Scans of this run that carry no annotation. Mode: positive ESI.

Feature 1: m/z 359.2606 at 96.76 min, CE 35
247.228/43
251.187/269
264.919/75
315.313/69
323.221/51
341.306/999

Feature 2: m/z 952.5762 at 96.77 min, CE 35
329.082/56
329.709/30
337.103/49
352.819/30
355.379/78
444.896/45
477.331/136
523.333/77
671.075/36
727.387/58
787.468/31
829.348/49
831.275/210
891.002/53
935.196/999
936.034/73
936.993/87

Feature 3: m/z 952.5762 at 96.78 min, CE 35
329.272/85
477.696/38
478.450/69
521.271/45
728.432/43
743.482/31
787.253/81
787.995/32
831.475/185
832.390/209
891.810/69
892.500/49
935.214/396
936.356/999

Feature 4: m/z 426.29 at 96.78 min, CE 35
244.064/59
269.275/38
281.220/205
282.173/36
297.049/65
309.213/35
328.077/64
332.235/112
363.337/34
365.280/342
366.404/999
367.356/106
369.256/95
370.174/42
377.201/50
378.158/41
380.280/47
390.202/82
395.115/39
400.030/37
408.166/575

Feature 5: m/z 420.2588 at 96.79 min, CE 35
130.987/110
225.022/57
244.288/220
253.292/62
262.145/151
277.136/290
279.154/273
300.948/145
313.068/110
316.197/146
325.173/67
335.148/176
339.195/110
344.385/93
345.815/257
353.301/218
357.129/999
370.957/449
385.062/230
389.210/480
402.701/514
405.127/89

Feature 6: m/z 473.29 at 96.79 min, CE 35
146.042/57
184.947/68
197.073/100
207.237/149
254.930/126
303.313/111
315.270/141
325.007/265
327.006/171
353.298/95
371.982/167
384.853/100
419.257/68
425.380/105
426.949/81
431.873/57
437.920/84
441.201/450
442.098/233
455.253/999
455.973/216
457.091/84

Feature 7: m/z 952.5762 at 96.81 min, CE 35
330.258/52
353.193/57
477.101/65
478.133/61
520.940/31
612.230/39
654.142/46
727.349/34
728.528/34
831.282/172
832.337/471
935.386/404
936.350/999

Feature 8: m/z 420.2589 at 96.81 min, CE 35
156.979/143
199.068/116
204.158/197
250.990/105
266.288/447
272.999/120
283.211/189
297.300/167
330.245/148
345.787/200
352.988/202
356.323/132
370.154/149
371.292/588
378.419/202
384.797/363
388.815/473
390.438/120
392.183/207
401.372/298
402.201/999
403.191/852

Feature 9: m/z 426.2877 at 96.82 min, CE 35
280.953/144
328.289/43
354.269/33
355.352/37
365.407/518
366.368/999
367.236/49
380.107/37
389.926/57
391.311/34
407.978/235
422.509/82

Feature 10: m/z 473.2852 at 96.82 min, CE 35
203.243/130
220.007/112
226.832/81
243.000/95
265.317/70
287.270/225
289.212/160
325.381/78
347.338/111
379.328/174
387.015/88
399.159/106
411.719/101
416.989/150
418.780/75
423.226/134
429.387/108
441.334/164
451.355/114
455.365/999
456.322/212
471.322/144

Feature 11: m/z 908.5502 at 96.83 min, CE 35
267.116/96
329.381/226
419.306/58
466.809/63
472.352/45
478.157/125
508.416/95
566.204/153
568.304/162
612.729/53
654.506/67
656.323/140
672.574/45
697.637/81
741.443/91
786.808/102
788.138/465
788.845/292
789.446/449
830.989/109
892.616/372
893.296/999

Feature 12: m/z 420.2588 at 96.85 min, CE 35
151.971/164
153.006/444
193.140/178
240.104/170
257.092/144
266.304/639
274.144/293
290.181/105
294.026/127
316.316/222
348.368/121
353.262/252
354.918/348
357.685/97
361.310/206
371.165/365
374.391/339
386.807/179
389.211/339
400.454/244
402.660/999
404.321/138

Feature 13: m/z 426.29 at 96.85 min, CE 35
187.179/47
281.124/119
282.173/108
322.218/34
365.200/614
366.271/999
367.351/59
370.454/56
390.404/97
391.245/45
396.052/64
407.697/100
408.373/313

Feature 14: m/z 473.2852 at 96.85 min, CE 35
159.027/114
207.009/80
234.859/84
413.138/135
414.189/52
425.292/74
429.241/176
438.330/40
455.384/999
456.296/91
464.409/50

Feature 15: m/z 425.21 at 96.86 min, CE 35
281.164/43
365.251/999
407.291/45

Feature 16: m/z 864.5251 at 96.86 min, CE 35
251.152/72
267.165/39
309.106/32
365.425/32
441.161/33
477.493/37
505.219/36
639.253/48
699.339/81
743.247/632
758.870/46
803.310/90
847.235/999

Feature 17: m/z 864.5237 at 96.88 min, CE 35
265.141/30
329.310/56
353.208/32
417.247/30
477.074/106
520.986/39
639.289/43
653.249/37
699.242/33
743.234/452
803.545/32
846.673/114
847.429/999

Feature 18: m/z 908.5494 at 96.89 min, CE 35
313.203/70
327.095/60
329.353/104
330.276/215
353.158/94
377.261/76
401.097/138
401.891/65
445.094/133
469.942/60
478.502/225
479.484/52
505.294/133
567.894/62
701.367/110
745.498/82
787.067/80
788.344/279
789.532/761
854.077/108
892.571/597
893.436/999

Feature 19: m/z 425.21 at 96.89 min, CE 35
281.218/83
365.208/999
366.264/36
369.131/42

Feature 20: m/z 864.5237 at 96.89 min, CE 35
308.769/124
329.188/225
359.953/87
373.216/76
397.283/60
401.152/60
463.163/51
477.286/102
478.348/47
507.074/49
524.164/48
593.229/68
639.362/219
640.425/60
656.322/114
682.532/68
741.303/72
743.265/514
744.324/587
817.964/68
847.177/999
848.288/912

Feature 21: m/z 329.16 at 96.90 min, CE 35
129.998/32
157.017/84
185.038/34
195.187/42
200.102/37
212.920/345
214.043/62
215.120/32
217.071/93
226.999/45
228.166/34
228.939/100
249.250/35
252.998/43
268.809/396
272.931/709
292.271/39
298.317/62
300.285/49
309.108/35
310.220/542
311.279/999

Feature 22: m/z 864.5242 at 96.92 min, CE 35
329.265/73
477.226/71
521.155/35
639.382/91
655.374/51
699.303/80
743.252/469
846.035/34
847.268/999

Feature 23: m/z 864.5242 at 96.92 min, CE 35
309.037/47
313.311/30
329.344/86
477.247/74
478.659/57
639.185/119
654.560/50
697.457/39
743.263/610
744.349/302
759.173/48
847.357/999
848.378/895

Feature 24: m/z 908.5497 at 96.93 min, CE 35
314.034/32
326.931/43
329.145/70
330.265/164
469.182/44
477.131/46
478.513/125
522.071/67
524.238/49
550.189/38
569.453/53
699.298/78
742.134/63
787.593/99
788.316/486
789.394/182
848.392/31
864.609/63
892.298/999
893.312/704

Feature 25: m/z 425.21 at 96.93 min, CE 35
281.218/85
309.057/41
365.305/999
366.307/36
369.190/54
407.375/37

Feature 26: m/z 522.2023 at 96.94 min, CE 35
215.126/239
324.858/999
392.227/239
425.274/557
455.432/489
458.011/719
461.695/220
477.122/383
487.076/296
490.371/556
491.279/393
503.275/220
503.888/463
505.118/575

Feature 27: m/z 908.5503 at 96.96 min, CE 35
311.242/45
329.275/86
373.207/33
415.355/34
477.300/77
683.296/79
743.241/49
787.281/420
891.331/999

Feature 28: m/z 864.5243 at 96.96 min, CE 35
309.186/34
311.247/34
329.189/89
344.242/32
373.226/81
419.881/40
442.378/49
478.451/81
521.510/48
522.136/59
546.247/75
596.231/33
656.467/32
671.005/55
700.306/52
715.207/36
743.296/588
744.282/669
803.527/67
847.271/999
848.367/764

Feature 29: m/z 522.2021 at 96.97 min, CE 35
305.314/395
411.403/314
441.358/775
462.264/284
479.435/999
503.555/874

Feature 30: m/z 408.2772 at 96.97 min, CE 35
133.124/95
178.993/76
207.104/59
208.947/84
243.133/58
253.979/54
265.134/78
281.251/195
300.260/58
318.662/141
323.204/58
337.276/57
341.354/214
343.264/148
358.940/300
363.180/68
373.404/76
377.177/154
390.093/999
391.075/388
391.729/65
392.429/64

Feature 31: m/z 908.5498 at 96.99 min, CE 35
329.286/106
477.211/119
567.048/30
655.339/40
699.246/32
743.405/50
787.350/537
803.052/36
891.320/999

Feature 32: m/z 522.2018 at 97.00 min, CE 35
183.066/324
283.072/359
343.096/187
351.200/618
353.242/341
376.256/690
380.239/480
432.041/720
445.419/999
446.324/175
449.056/319
458.168/406
472.383/267
503.598/342

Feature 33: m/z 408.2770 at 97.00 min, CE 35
153.025/66
155.120/82
175.173/246
265.119/483
287.118/98
304.956/232
342.962/291
359.370/153
371.858/74
390.223/999
391.305/184

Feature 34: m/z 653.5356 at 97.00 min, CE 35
401.317/48
403.393/39
429.234/41
439.337/63
471.394/36
624.796/35
635.561/999
636.296/105
637.060/35

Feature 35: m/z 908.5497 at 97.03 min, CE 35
312.923/32
329.235/148
373.229/32
417.263/36
477.353/109
507.285/76
683.470/73
699.219/61
743.296/45
787.346/599
891.299/999

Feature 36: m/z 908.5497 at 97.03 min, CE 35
309.026/45
311.308/40
329.298/171
330.230/31
397.197/50
441.210/32
477.258/194
683.237/107
684.444/46
699.169/35
700.444/39
785.133/34
787.293/649
788.282/453
804.260/31
847.507/38
890.663/53
891.348/999
892.420/860

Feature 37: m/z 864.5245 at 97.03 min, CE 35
309.096/71
329.285/43
330.276/30
446.287/35
478.687/89
610.242/34
640.295/53
656.043/33
742.952/49
744.161/541
745.301/164
848.209/999
849.351/496

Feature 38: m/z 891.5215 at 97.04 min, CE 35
251.279/121
308.977/64
355.282/35
373.285/41
441.208/33
520.721/47
643.734/66
680.255/93
683.350/88
699.635/134
736.632/49
743.321/34
787.285/999
799.231/237
804.909/44
827.455/48
845.364/67
847.546/169
872.921/166
873.817/305

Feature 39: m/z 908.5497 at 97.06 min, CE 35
312.121/35
313.244/34
329.176/164
353.131/43
373.367/33
397.140/67
463.534/36
477.286/114
478.391/83
521.027/38
523.067/47
684.114/61
698.999/37
700.050/35
786.710/81
787.383/670
788.410/357
803.996/41
846.855/40
847.566/41
891.326/999
892.417/998

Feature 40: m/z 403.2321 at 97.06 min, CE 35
152.821/42
269.858/104
272.882/65
273.954/90
329.199/362
330.053/999
355.308/66
361.217/53
362.162/146
386.403/55

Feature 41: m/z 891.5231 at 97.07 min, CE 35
329.203/442
374.651/246
384.120/163
402.924/462
441.176/202
522.997/210
567.480/96
595.044/131
683.414/536
699.363/96
715.613/85
786.667/195
787.421/783
799.273/999
841.383/653

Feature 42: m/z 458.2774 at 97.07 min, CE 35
150.874/120
162.826/187
291.774/999
295.072/78
312.968/369
366.239/425
412.419/120
414.275/234
423.333/242
427.353/707
433.367/112
440.091/397
441.284/409

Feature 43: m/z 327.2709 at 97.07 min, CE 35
144.045/35
228.281/32
279.249/44
310.277/999
311.309/37

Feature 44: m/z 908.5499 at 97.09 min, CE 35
313.056/35
329.259/107
373.253/32
477.141/73
478.358/134
684.184/42
696.575/34
700.396/32
743.596/33
787.312/319
788.305/432
804.089/33
891.305/752
892.425/999

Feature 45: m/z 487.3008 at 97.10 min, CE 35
197.025/121
235.117/69
281.246/103
294.243/52
316.238/82
329.087/51
356.153/117
356.979/99
360.358/103
364.147/58
369.398/58
403.100/231
414.350/64
431.150/92
434.177/60
437.773/84
441.293/466
443.404/53
445.786/322
451.428/111
469.135/999
469.825/125

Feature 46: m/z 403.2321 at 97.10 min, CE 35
134.977/36
152.956/57
153.890/39
269.791/90
272.973/73
273.923/120
329.022/214
329.992/999
344.353/60
355.158/127
361.390/31
362.108/101
386.429/33

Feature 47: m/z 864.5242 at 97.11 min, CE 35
329.244/32
640.301/36
743.201/111
744.411/482
745.473/91
804.334/66
848.325/999
849.353/309

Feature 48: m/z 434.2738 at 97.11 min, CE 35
328.903/157
403.024/999

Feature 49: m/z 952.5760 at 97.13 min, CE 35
277.165/73
329.248/355
338.983/35
351.357/45
397.076/61
401.035/136
443.185/59
463.197/148
477.086/113
529.154/36
595.485/41
697.489/111
699.181/113
741.290/85
784.594/41
787.450/109
831.289/645
890.814/73
935.078/999
935.746/969

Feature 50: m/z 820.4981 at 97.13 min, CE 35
445.236/35
477.199/203
507.175/68
567.178/44
595.230/37
611.481/40
681.057/40
697.205/52
699.260/735
759.391/45
785.112/49
803.287/999

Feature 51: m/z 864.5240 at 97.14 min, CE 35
312.203/32
329.223/91
478.235/47
522.387/40
568.419/39
655.950/40
743.614/120
744.335/265
745.281/265
804.325/56
848.250/999
849.353/472

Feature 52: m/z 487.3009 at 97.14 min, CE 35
155.184/61
184.871/100
218.800/54
254.973/70
279.107/70
301.341/132
329.111/65
363.405/56
399.146/68
403.077/614
415.922/77
424.303/50
425.414/54
430.526/139
432.303/57
441.155/999
445.200/62
451.121/131
455.267/232
455.945/170
458.915/99
469.246/523

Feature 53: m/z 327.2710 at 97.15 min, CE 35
226.980/31
249.192/30
250.291/75
279.226/68
292.298/66
297.221/92
310.295/999

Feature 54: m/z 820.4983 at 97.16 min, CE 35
329.295/45
477.212/82
593.241/35
595.311/90
653.220/39
699.359/505
715.075/34
803.348/999

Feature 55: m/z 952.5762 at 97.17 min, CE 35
267.273/41
269.018/81
327.197/74
329.221/222
355.189/152
373.062/50
477.276/345
504.805/182
602.491/57
611.552/47
637.260/80
653.043/73
697.246/58
697.940/95
725.561/75
727.567/59
743.360/80
787.475/84
831.281/885
891.480/98
934.942/333
935.559/999

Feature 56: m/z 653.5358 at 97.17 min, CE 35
201.032/30
217.138/33
389.466/90
401.231/90
443.302/35
450.440/68
597.641/57
599.736/67
617.566/77
635.683/999

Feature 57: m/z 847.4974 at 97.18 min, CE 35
251.170/135
373.425/102
415.230/501
505.188/82
532.881/113
639.244/194
699.537/121
740.641/82
743.343/999
792.173/50
828.753/173

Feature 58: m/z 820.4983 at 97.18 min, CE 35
309.153/35
328.117/57
353.288/36
360.005/36
374.767/41
460.750/40
477.446/80
478.467/34
507.132/39
595.198/66
612.421/49
698.422/32
699.366/419
700.369/578
715.208/54
784.789/47
803.445/657
804.293/999

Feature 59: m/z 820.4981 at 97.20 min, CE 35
329.166/75
400.794/31
477.394/132
507.028/34
520.920/83
595.117/64
610.586/32
699.321/588
759.243/37
803.332/999

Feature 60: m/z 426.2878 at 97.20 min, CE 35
160.930/90
201.137/88
265.257/108
281.237/385
292.245/80
310.204/76
313.092/145
314.045/95
332.227/144
339.240/133
351.892/119
366.418/319
372.943/76
376.278/147
377.244/179
379.367/131
384.740/85
389.943/95
395.808/107
407.374/140
408.208/999
409.281/643

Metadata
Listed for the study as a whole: food metagenome, blank sample
Acquired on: LTQ-FT (Thermo Fisher Scientific)
Sample: food: Honey; organism: food metagenome
Study: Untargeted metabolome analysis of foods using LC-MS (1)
